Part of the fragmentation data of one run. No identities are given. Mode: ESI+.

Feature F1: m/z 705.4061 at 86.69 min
[469.313, 1000];[259.020, 685];[687.646, 226];[645.549, 129];[579.422, 112];[686.852, 57];[184.036, 56];[617.532, 52];[531.438, 37];[575.451, 37];[647.494, 36];[631.467, 33];[559.328, 32];[297.128, 25]

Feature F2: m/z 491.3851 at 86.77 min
[473.385, 1000];[431.302, 399];[474.397, 194];[433.339, 183];[403.314, 175];[417.225, 131];[392.323, 115];[435.257, 112];[455.375, 109];[449.680, 100];[379.215, 73];[429.388, 64];[389.313, 62];[255.112, 62]

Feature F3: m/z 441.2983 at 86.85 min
[423.304, 1000];[381.151, 491];[424.306, 357];[269.215, 294];[315.220, 254];[353.235, 251];[283.200, 245];[367.099, 243];[311.167, 214];[309.165, 204];[383.243, 199];[405.250, 182];[194.993, 152];[129.003, 144]

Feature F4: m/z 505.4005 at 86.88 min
[487.345, 1000];[445.311, 269];[447.131, 238];[488.275, 194];[417.214, 165];[333.268, 120];[431.341, 109];[448.347, 107];[497.062, 101];[339.147, 68];[373.252, 64];[460.358, 58];[461.284, 57];[341.195, 57]

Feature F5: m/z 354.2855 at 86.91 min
[103.052, 1000];[175.053, 696];[337.204, 302];[336.416, 71]

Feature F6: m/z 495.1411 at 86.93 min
[259.065, 1000];[439.203, 227];[383.141, 115];[327.079, 25];[217.018, 22]

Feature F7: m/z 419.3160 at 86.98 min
[275.063, 1000];[127.046, 741];[293.114, 280];[401.276, 262];[85.076, 201];[148.928, 121];[289.060, 96];[261.082, 83];[71.074, 77];[361.084, 67];[359.233, 65];[363.177, 54];[331.256, 52];[402.256, 49]

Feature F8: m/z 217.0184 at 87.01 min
[199.066, 1000];[157.063, 908];[173.078, 571];[175.934, 542];[155.026, 380];[158.062, 231];[129.064, 173];[200.185, 150];[159.097, 150];[114.060, 138];[175.082, 138];[189.160, 126];[135.024, 117];[161.115, 112]

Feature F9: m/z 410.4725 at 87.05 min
[216.957, 1000];[392.307, 828];[393.228, 436];[350.270, 181];[100.095, 117];[374.284, 104];[352.166, 103];[279.146, 91];[353.218, 79];[311.047, 76];[351.095, 74];[280.230, 73];[369.075, 63];[337.063, 62]

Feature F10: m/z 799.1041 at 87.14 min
[184.073, 1000];[429.066, 386];[146.982, 214];[100.112, 168];[185.076, 121];[739.562, 120];[314.925, 90];[123.042, 88];[725.597, 80];[290.879, 72];[428.068, 72];[654.280, 70];[740.589, 66];[109.109, 57]

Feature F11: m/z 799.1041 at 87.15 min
[739.645, 1000];[781.732, 746];[780.750, 439];[740.679, 354];[755.736, 314];[657.636, 242];[738.672, 172];[184.049, 147];[429.008, 112];[755.020, 108];[737.767, 104];[499.329, 100];[741.775, 96];[605.247, 93]

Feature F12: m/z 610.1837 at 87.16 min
[355.070, 1000];[285.010, 371];[221.084, 302];[299.062, 218];[149.045, 203];[281.051, 166];[239.095, 141];[400.985, 140];[283.263, 127];[415.037, 93];[418.996, 76];[344.976, 65];[267.000, 50];[167.056, 37]

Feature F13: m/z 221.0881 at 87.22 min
[221.088, 1000];[118.984, 322];[161.031, 296];[179.042, 84];[104.968, 33];[116.968, 24];[133.000, 20];[160.927, 18];[102.953, 11];[136.994, 10]

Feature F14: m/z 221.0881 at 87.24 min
[203.073, 1000];[179.111, 383];[161.072, 347];[204.059, 161];[163.092, 135];[177.084, 123];[125.086, 100];[165.093, 97];[175.078, 91];[121.091, 81];[119.041, 60];[179.957, 58];[123.096, 57];[164.182, 56]

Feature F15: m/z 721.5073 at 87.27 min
[184.073, 1000];[185.078, 110];[123.042, 57];[354.680, 48];[459.779, 46];[384.850, 42];[130.024, 40];[317.280, 38];[355.189, 37];[139.843, 36];[476.261, 36];[333.971, 35];[132.833, 34]

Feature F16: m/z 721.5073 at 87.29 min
[661.560, 1000];[703.701, 816];[184.063, 548];[704.691, 472];[663.475, 456];[703.072, 450];[623.666, 364];[633.508, 318];[591.478, 289];[687.360, 287];[485.344, 235];[505.379, 202];[689.434, 202];[647.506, 196]

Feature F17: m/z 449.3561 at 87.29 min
[449.358, 1000];[149.025, 148];[150.027, 140];[95.086, 124];[431.319, 122];[123.117, 100];[109.102, 91];[389.253, 70];[123.080, 68];[135.117, 61];[137.131, 58];[121.102, 57];[334.816, 55];[346.199, 50]

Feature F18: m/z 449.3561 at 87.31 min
[291.134, 1000];[290.132, 796];[431.373, 721];[141.068, 687];[142.112, 529];[289.232, 360];[309.144, 284];[308.151, 280];[389.353, 280];[85.112, 227];[99.099, 173];[391.236, 173];[432.372, 151];[86.077, 131]

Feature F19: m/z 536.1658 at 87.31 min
[299.062, 1000];[281.052, 724];[149.045, 537];[415.037, 451];[344.977, 224];[359.029, 146];[417.858, 144];[221.084, 123];[476.871, 119];[167.056, 116];[341.018, 95];[223.064, 95];[326.965, 66];[239.095, 60]

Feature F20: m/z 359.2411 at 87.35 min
[341.177, 1000];[342.283, 556];[299.041, 437];[271.212, 296];[317.159, 276];[123.064, 198];[301.148, 170];[284.991, 165];[237.060, 160];[137.077, 147];[210.990, 146];[314.288, 143];[275.244, 126];[185.227, 124]

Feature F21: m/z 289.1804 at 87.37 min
[271.172, 1000];[228.889, 564];[106.074, 501];[272.126, 288];[107.131, 203];[230.010, 175];[247.163, 167];[227.896, 145];[243.239, 92];[187.020, 58];[231.005, 57];[89.063, 52];[179.107, 50];[217.143, 48]

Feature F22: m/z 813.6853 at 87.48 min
[183.996, 1000];[795.743, 407];[628.581, 186];[754.675, 83];[753.724, 70];[755.674, 60];[795.039, 57];[756.652, 53];[796.668, 52];[728.623, 47];[673.678, 44];[725.784, 31];[184.993, 27];[631.218, 25]

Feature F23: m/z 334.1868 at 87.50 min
[317.160, 1000];[316.180, 909];[101.093, 432];[171.005, 400];[113.044, 323];[115.078, 299];[97.050, 291];[299.066, 287];[149.014, 227];[169.057, 225];[274.161, 222];[99.053, 205];[109.030, 203];[167.075, 192]

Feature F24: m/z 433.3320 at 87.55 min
[98.984, 1000];[149.023, 451];[210.950, 171];[208.953, 132];[238.999, 33];[212.946, 20]

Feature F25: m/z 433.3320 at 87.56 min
[275.062, 1000];[289.055, 933];[141.067, 684];[127.070, 552];[320.888, 539];[322.893, 420];[307.133, 315];[85.073, 312];[293.109, 292];[415.326, 246];[148.964, 184];[99.069, 148];[318.876, 75];[416.281, 74]

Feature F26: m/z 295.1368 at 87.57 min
[237.079, 1000];[277.253, 953];[235.122, 109];[149.168, 98];[259.202, 82];[249.272, 81];[207.082, 76];[221.095, 75];[177.109, 72];[123.089, 69];[253.250, 67];[157.065, 49];[159.164, 48];[137.115, 43]

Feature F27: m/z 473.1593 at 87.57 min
[195.036, 1000];[116.968, 403];[361.159, 160];[237.083, 136];[267.120, 118];[123.042, 104];[296.942, 96];[103.076, 87];[325.164, 80];[255.120, 80];[209.079, 68];[181.084, 59];[134.979, 51];[305.094, 50]

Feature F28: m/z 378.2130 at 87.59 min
[360.260, 1000];[97.065, 836];[123.081, 594];[113.060, 559];[99.044, 530];[115.076, 512];[359.251, 509];[101.060, 463];[131.071, 458];[320.001, 451];[289.255, 422];[95.085, 385];[142.099, 376];[254.881, 371]

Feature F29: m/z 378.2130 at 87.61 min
[360.282, 1000];[361.217, 799];[319.002, 322];[318.156, 305];[99.017, 296];[359.292, 276];[113.128, 237];[343.172, 210];[320.227, 189];[115.106, 164];[248.039, 146];[123.016, 136];[321.165, 135];[342.004, 128]

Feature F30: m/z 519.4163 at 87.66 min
[501.463, 1000];[519.422, 810];[459.207, 319];[502.361, 291];[461.315, 243];[503.147, 218];[445.170, 197];[255.164, 194];[483.430, 187];[500.737, 180];[327.187, 120];[194.974, 116];[371.341, 111];[387.209, 111]

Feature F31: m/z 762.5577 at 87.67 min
[184.074, 1000];[100.112, 744];[551.329, 111];[607.392, 77];[495.267, 62];[185.077, 38];[125.000, 26];[663.455, 22]

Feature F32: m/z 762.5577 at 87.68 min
[663.450, 1000];[183.974, 248];[607.483, 99];[744.478, 83];[745.773, 32];[577.622, 29];[702.572, 21]

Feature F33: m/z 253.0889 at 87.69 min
[168.984, 1000];[108.927, 691];[132.963, 241];[211.031, 198];[126.937, 138];[116.968, 74];[100.112, 66];[150.974, 64];[195.100, 55];[195.036, 52];[109.102, 45];[217.159, 41];[179.068, 40];[235.167, 40]

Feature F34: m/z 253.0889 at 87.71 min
[210.990, 1000];[235.111, 559];[195.014, 178];[192.997, 168];[217.201, 116];[168.959, 98];[179.119, 66];[207.220, 65];[123.007, 36];[177.187, 36];[236.105, 33];[225.167, 33];[111.141, 32];[197.182, 31]

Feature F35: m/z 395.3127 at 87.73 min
[377.266, 1000];[335.207, 312];[359.327, 192];[337.266, 127];[151.081, 124];[378.272, 93];[137.015, 93];[193.104, 91];[122.983, 84];[109.102, 81];[321.270, 67];[307.237, 66];[125.103, 64];[349.212, 58]

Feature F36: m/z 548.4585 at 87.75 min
[530.409, 1000];[531.296, 728];[449.386, 328];[488.385, 250];[490.557, 242];[448.376, 238];[513.360, 212];[512.396, 189];[418.272, 189];[489.419, 166];[461.101, 132];[305.158, 129];[475.402, 113];[463.454, 106]

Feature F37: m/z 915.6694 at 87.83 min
[469.353, 1000];[897.905, 74];[855.825, 52];[897.176, 36];[856.946, 35];[830.602, 28];[857.811, 25];[898.762, 23];[841.578, 20]

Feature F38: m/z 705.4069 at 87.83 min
[259.065, 1000];[184.074, 583];[469.329, 211];[579.362, 150];[181.084, 102];[123.042, 91];[197.079, 75];[137.057, 59];[453.222, 50];[250.991, 44];[604.432, 43];[503.757, 43];[166.958, 42];[309.332, 41]

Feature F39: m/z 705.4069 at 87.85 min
[469.319, 1000];[258.964, 667];[687.408, 235];[645.581, 154];[579.443, 98];[184.028, 57];[575.516, 39];[669.628, 35];[617.576, 31];[673.507, 31];[543.257, 28];[531.489, 26];[501.269, 26];[631.444, 25]

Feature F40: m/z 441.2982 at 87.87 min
[423.316, 1000];[381.205, 512];[311.135, 318];[283.222, 317];[367.135, 286];[424.237, 277];[269.129, 254];[353.196, 225];[383.187, 212];[237.183, 171];[309.095, 171];[315.195, 156];[253.152, 150];[295.163, 136]

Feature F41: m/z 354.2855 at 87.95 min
[103.027, 1000];[175.035, 698];[337.200, 313];[336.379, 74]

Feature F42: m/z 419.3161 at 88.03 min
[275.047, 1000];[127.037, 597];[293.110, 261];[401.302, 194];[85.079, 164];[148.931, 100];[289.134, 75];[377.071, 71];[261.137, 63];[71.084, 62];[363.216, 57];[402.182, 53];[361.347, 50];[359.140, 45]

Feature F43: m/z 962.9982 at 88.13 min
[945.906, 1000];[944.729, 671];[844.711, 252];[902.926, 230];[928.030, 181];[905.059, 154];[557.879, 134];[769.291, 134];[878.450, 126];[830.773, 119];[903.624, 118];[919.017, 109];[863.802, 104];[676.690, 97]

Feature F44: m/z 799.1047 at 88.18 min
[184.073, 1000];[429.066, 345];[739.560, 127];[146.982, 125];[314.923, 103];[123.042, 76];[195.028, 73];[535.983, 72];[658.900, 71];[255.118, 70];[197.077, 69];[113.108, 69];[108.065, 67];[756.766, 67]

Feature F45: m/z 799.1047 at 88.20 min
[739.645, 1000];[781.851, 865];[780.709, 508];[740.727, 263];[755.684, 232];[741.664, 184];[738.789, 170];[184.025, 155];[429.133, 142];[756.623, 138];[782.797, 137];[712.006, 136];[789.776, 127];[669.571, 122]

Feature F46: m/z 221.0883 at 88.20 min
[221.088, 1000];[118.984, 670];[161.031, 441];[179.041, 152];[104.968, 76];[116.968, 48];[133.000, 37];[102.953, 29];[160.927, 24];[90.953, 19];[136.994, 18]

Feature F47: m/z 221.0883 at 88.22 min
[203.166, 1000];[161.091, 450];[163.132, 222];[193.200, 180];[177.131, 164];[165.074, 146];[137.126, 121];[180.128, 119];[179.207, 118];[204.020, 80];[151.149, 75];[175.115, 69];[133.040, 65];[131.045, 60]

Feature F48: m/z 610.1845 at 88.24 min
[285.010, 1000];[355.070, 961];[221.085, 557];[149.045, 469];[299.062, 439];[239.095, 323];[281.052, 318];[283.264, 266];[400.985, 264];[344.977, 178];[418.996, 144];[266.999, 141];[167.056, 113];[225.044, 74]

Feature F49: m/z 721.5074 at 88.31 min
[184.073, 1000];[185.077, 163];[100.112, 95];[181.084, 55];[661.760, 50];[153.052, 50];[137.058, 49];[533.384, 48];[123.042, 48];[274.788, 46];[255.120, 45];[476.986, 45];[712.008, 45];[398.048, 44]

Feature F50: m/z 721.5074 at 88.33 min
[703.627, 1000];[661.500, 984];[591.468, 220];[184.102, 186];[704.582, 172];[589.439, 154];[663.494, 149];[597.534, 144];[533.222, 142];[517.349, 139];[575.529, 138];[623.588, 130];[702.657, 128];[633.544, 127]

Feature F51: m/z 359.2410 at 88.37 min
[341.257, 1000];[342.153, 433];[271.116, 296];[299.062, 253];[123.027, 184];[285.087, 162];[301.136, 134];[303.157, 127];[233.178, 124];[211.071, 120];[317.140, 115];[313.248, 104];[255.231, 103];[300.094, 92]

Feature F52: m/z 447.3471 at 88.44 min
[289.099, 1000];[141.072, 741];[307.181, 289];[85.073, 191];[99.093, 170];[149.018, 52];[287.965, 39];[431.133, 23]

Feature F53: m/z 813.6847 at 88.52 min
[183.994, 1000];[795.648, 398];[628.529, 179];[753.654, 87];[754.583, 80];[755.752, 67];[796.652, 61];[673.648, 61];[728.628, 59];[756.674, 39];[725.726, 39];[771.724, 35];[726.676, 33];[627.737, 31]

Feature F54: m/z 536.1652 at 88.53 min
[299.062, 1000];[281.052, 722];[149.045, 597];[415.038, 389];[344.977, 285];[417.858, 166];[359.029, 143];[167.056, 125];[221.085, 118];[476.871, 110];[223.064, 104];[341.019, 101];[326.966, 65];[358.845, 57]

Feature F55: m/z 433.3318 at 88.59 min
[98.984, 1000];[149.023, 426];[210.950, 176];[208.953, 144];[239.000, 27];[320.921, 21]

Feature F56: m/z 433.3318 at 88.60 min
[289.055, 1000];[275.024, 978];[141.039, 687];[320.847, 620];[127.044, 607];[322.860, 400];[85.092, 318];[293.117, 292];[307.200, 274];[415.221, 263];[148.929, 180];[99.124, 145];[210.961, 84];[416.284, 74]

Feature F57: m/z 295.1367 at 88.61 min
[237.040, 1000];[277.133, 627];[235.126, 120];[259.220, 89];[249.185, 70];[123.058, 64];[149.158, 62];[278.096, 55];[165.154, 51];[221.170, 50];[253.137, 49];[206.945, 48];[137.040, 45];[159.038, 42]

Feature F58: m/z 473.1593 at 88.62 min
[195.036, 1000];[116.968, 374];[361.157, 149];[296.942, 147];[103.076, 134];[237.083, 134];[267.121, 119];[123.042, 109];[181.084, 104];[417.219, 94];[255.120, 83];[209.079, 78];[341.157, 73];[325.164, 63]

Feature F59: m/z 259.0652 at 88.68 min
[216.983, 1000];[241.182, 803];[242.210, 506];[199.008, 385];[156.885, 356];[201.124, 227];[203.080, 182];[215.086, 172];[185.122, 141];[175.113, 95];[150.132, 94];[146.975, 87];[217.978, 82];[163.112, 80]

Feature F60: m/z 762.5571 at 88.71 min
[184.073, 1000];[100.112, 815];[551.329, 107];[607.391, 84];[495.266, 62];[185.077, 41];[663.456, 24];[125.000, 24]

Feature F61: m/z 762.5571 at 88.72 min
[663.412, 1000];[184.000, 297];[607.389, 111];[744.684, 77];[664.227, 50];[745.623, 48];[702.741, 40];[744.058, 35];[283.055, 25];[577.565, 25];[704.794, 22]

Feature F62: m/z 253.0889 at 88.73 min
[168.984, 1000];[108.927, 694];[132.963, 217];[211.031, 204];[126.937, 149];[116.968, 81];[100.112, 64];[195.036, 61];[150.974, 54];[179.068, 52];[195.100, 50];[109.102, 50];[211.153, 39];[95.086, 34]

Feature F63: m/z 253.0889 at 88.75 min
[210.976, 1000];[235.129, 555];[195.060, 180];[193.025, 176];[217.203, 130];[169.056, 101];[207.176, 61];[179.106, 38];[165.167, 36];[236.074, 35];[123.099, 29];[125.104, 29];[197.182, 29];[191.221, 25]

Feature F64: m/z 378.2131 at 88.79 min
[360.341, 1000];[361.250, 478];[318.227, 287];[123.090, 171];[359.402, 165];[343.239, 149];[319.309, 147];[115.137, 141];[293.232, 114];[291.267, 111];[290.348, 108];[320.289, 108];[97.119, 106];[350.421, 98]

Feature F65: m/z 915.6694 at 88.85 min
[469.342, 1000];[897.767, 103];[855.902, 62];[898.720, 35];[470.223, 29];[855.110, 25];[880.526, 25];[856.962, 24];[857.979, 23];[896.810, 21]

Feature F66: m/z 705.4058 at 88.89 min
[259.065, 1000];[184.073, 626];[123.042, 146];[469.327, 145];[181.084, 142];[327.079, 135];[453.220, 120];[579.360, 109];[185.077, 81];[195.098, 66];[254.876, 55];[672.943, 55];[101.108, 55];[557.317, 52]

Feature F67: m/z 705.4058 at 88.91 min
[469.313, 1000];[259.004, 608];[687.661, 182];[645.475, 123];[579.405, 78];[575.231, 55];[647.542, 44];[184.018, 41];[688.675, 37];[470.268, 34];[686.729, 32];[631.516, 32];[617.438, 24];[543.378, 23]

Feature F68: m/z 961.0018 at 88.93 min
[943.815, 1000];[942.822, 538];[925.910, 395];[900.680, 228];[903.270, 176];[756.624, 152];[876.009, 122];[901.910, 114];[739.784, 109];[715.520, 106];[887.595, 89];[944.440, 84];[928.473, 77];[859.632, 70]

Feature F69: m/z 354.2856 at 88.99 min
[103.058, 1000];[175.037, 695];[337.196, 333];[336.389, 76]

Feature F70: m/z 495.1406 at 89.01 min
[259.065, 1000];[439.204, 159];[383.141, 61]

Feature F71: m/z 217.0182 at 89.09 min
[199.123, 1000];[157.125, 692];[175.941, 655];[173.124, 586];[155.002, 519];[175.110, 376];[158.062, 269];[185.161, 164];[147.092, 139];[161.147, 104];[129.117, 101];[200.082, 98];[183.128, 94];[156.033, 54]

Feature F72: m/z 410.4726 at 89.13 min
[216.985, 1000];[392.304, 879];[393.244, 469];[350.338, 212];[351.333, 118];[311.302, 109];[352.304, 97];[267.229, 89];[369.123, 78];[279.140, 75];[100.105, 70];[280.291, 69];[322.192, 68];[353.197, 66]

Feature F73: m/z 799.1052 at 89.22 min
[184.073, 1000];[429.065, 406];[146.982, 132];[314.925, 101];[100.113, 100];[739.560, 98];[593.586, 89];[740.547, 83];[195.099, 78];[532.635, 75];[662.228, 74];[755.497, 73];[727.434, 73];[133.132, 71]

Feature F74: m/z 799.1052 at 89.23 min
[781.740, 1000];[739.689, 947];[780.696, 552];[740.662, 449];[184.039, 291];[755.594, 262];[411.058, 257];[711.707, 209];[657.685, 205];[738.810, 202];[595.363, 178];[741.599, 177];[669.229, 161];[429.070, 157]

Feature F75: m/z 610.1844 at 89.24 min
[355.070, 1000];[285.010, 386];[221.085, 292];[299.062, 225];[149.045, 203];[281.051, 159];[239.095, 146];[400.986, 123];[283.264, 115];[415.037, 88];[418.996, 72];[344.976, 63];[266.999, 57];[167.056, 52]

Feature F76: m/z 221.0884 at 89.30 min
[221.088, 1000];[118.984, 655];[161.031, 447];[179.042, 147];[104.968, 66];[116.968, 50];[133.000, 37];[102.953, 30];[160.927, 25];[136.995, 16]

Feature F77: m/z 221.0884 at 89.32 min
[203.069, 1000];[161.047, 425];[179.116, 252];[193.197, 160];[163.086, 142];[165.111, 123];[175.174, 111];[123.134, 95];[149.023, 89];[119.117, 74];[113.099, 63];[136.983, 59];[133.107, 55];[185.097, 50]

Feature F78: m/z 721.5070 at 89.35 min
[184.073, 1000];[185.077, 142];[123.042, 112];[137.057, 57];[242.246, 56];[255.120, 53];[125.000, 52];[100.113, 50];[213.939, 50];[646.878, 49];[697.530, 46];[361.752, 45];[662.676, 44];[708.649, 44]

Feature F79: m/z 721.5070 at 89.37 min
[703.564, 1000];[661.489, 936];[663.506, 385];[704.700, 346];[647.439, 324];[184.080, 284];[623.648, 251];[533.438, 204];[591.438, 203];[559.490, 187];[517.425, 185];[597.499, 175];[547.511, 160];[485.412, 159]

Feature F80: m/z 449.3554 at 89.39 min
[291.134, 1000];[290.131, 929];[141.085, 841];[431.359, 767];[142.092, 560];[289.018, 439];[389.268, 354];[308.227, 323];[85.114, 320];[309.210, 289];[99.112, 256];[143.116, 141];[433.143, 140];[391.250, 131]

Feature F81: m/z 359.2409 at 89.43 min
[341.165, 1000];[342.131, 562];[299.124, 361];[285.144, 243];[316.904, 239];[271.024, 186];[211.020, 170];[122.986, 151];[276.922, 140];[137.024, 129];[313.239, 113];[177.106, 103];[303.191, 102];[247.183, 100]

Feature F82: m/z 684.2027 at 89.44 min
[359.029, 1000];[355.071, 617];[341.018, 577];[221.085, 320];[429.090, 310];[225.043, 265];[149.045, 260];[285.010, 175];[239.095, 168];[299.063, 153];[281.051, 117];[400.987, 97];[475.004, 64];[418.996, 63]

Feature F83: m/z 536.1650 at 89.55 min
[299.063, 1000];[281.052, 737];[149.045, 694];[344.977, 337];[417.858, 185];[415.038, 162];[167.056, 139];[359.029, 136];[221.085, 120];[326.966, 99];[341.019, 96];[225.044, 85];[223.064, 79];[358.845, 64]

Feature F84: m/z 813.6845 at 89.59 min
[184.015, 1000];[795.719, 419];[628.602, 167];[755.894, 92];[753.854, 89];[754.707, 72];[796.826, 63];[673.669, 52];[756.853, 52];[726.719, 31];[631.363, 28];[725.531, 28];[627.645, 27];[606.859, 26]

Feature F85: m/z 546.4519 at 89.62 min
[447.292, 1000];[529.376, 353];[528.313, 220];[511.507, 42];[461.082, 40];[487.260, 37];[488.433, 35];[416.299, 25];[414.352, 22];[403.488, 21];[458.390, 21];[413.267, 21];[457.396, 21];[504.386, 20]

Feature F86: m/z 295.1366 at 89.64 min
[237.051, 1000];[277.158, 782];[235.127, 119];[123.099, 77];[137.066, 73];[259.189, 71];[278.153, 58];[253.192, 57];[149.120, 55];[207.101, 49];[249.218, 44];[179.136, 39];[177.138, 37];[276.285, 37]

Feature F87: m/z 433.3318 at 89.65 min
[98.985, 1000];[149.024, 396];[210.950, 146];[208.953, 121];[212.947, 33];[239.000, 30]

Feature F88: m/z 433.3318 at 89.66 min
[289.070, 1000];[275.111, 964];[141.050, 697];[320.910, 589];[127.036, 528];[322.906, 464];[85.106, 344];[293.133, 323];[415.334, 235];[307.110, 231];[99.038, 173];[148.929, 170];[318.899, 92];[373.206, 81]

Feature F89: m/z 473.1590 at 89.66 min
[195.036, 1000];[116.968, 349];[296.943, 164];[267.121, 163];[361.158, 146];[237.083, 143];[103.076, 108];[123.042, 91];[209.078, 90];[181.084, 74];[325.160, 69];[255.121, 66];[341.159, 65];[417.218, 60]

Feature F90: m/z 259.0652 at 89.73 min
[216.970, 1000];[242.201, 660];[241.138, 471];[199.050, 244];[185.115, 237];[156.986, 222];[203.136, 170];[122.985, 159];[139.172, 96];[175.115, 96];[215.927, 92];[214.040, 82];[134.914, 70];[201.024, 67]

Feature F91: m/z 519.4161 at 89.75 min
[501.413, 1000];[459.410, 364];[502.362, 234];[461.367, 232];[255.042, 187];[387.224, 164];[445.302, 158];[483.494, 134];[431.361, 104];[503.273, 101];[195.106, 86];[460.418, 85];[313.247, 84];[253.219, 82]

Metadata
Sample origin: Mus musculus
MS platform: LTQ Orbitrap Velos Pro
This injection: time: 2 days; material: lung; method: lipidomics LC-MS/MS positive mode, LTQ Orbitrap Velos Pro
Dataset: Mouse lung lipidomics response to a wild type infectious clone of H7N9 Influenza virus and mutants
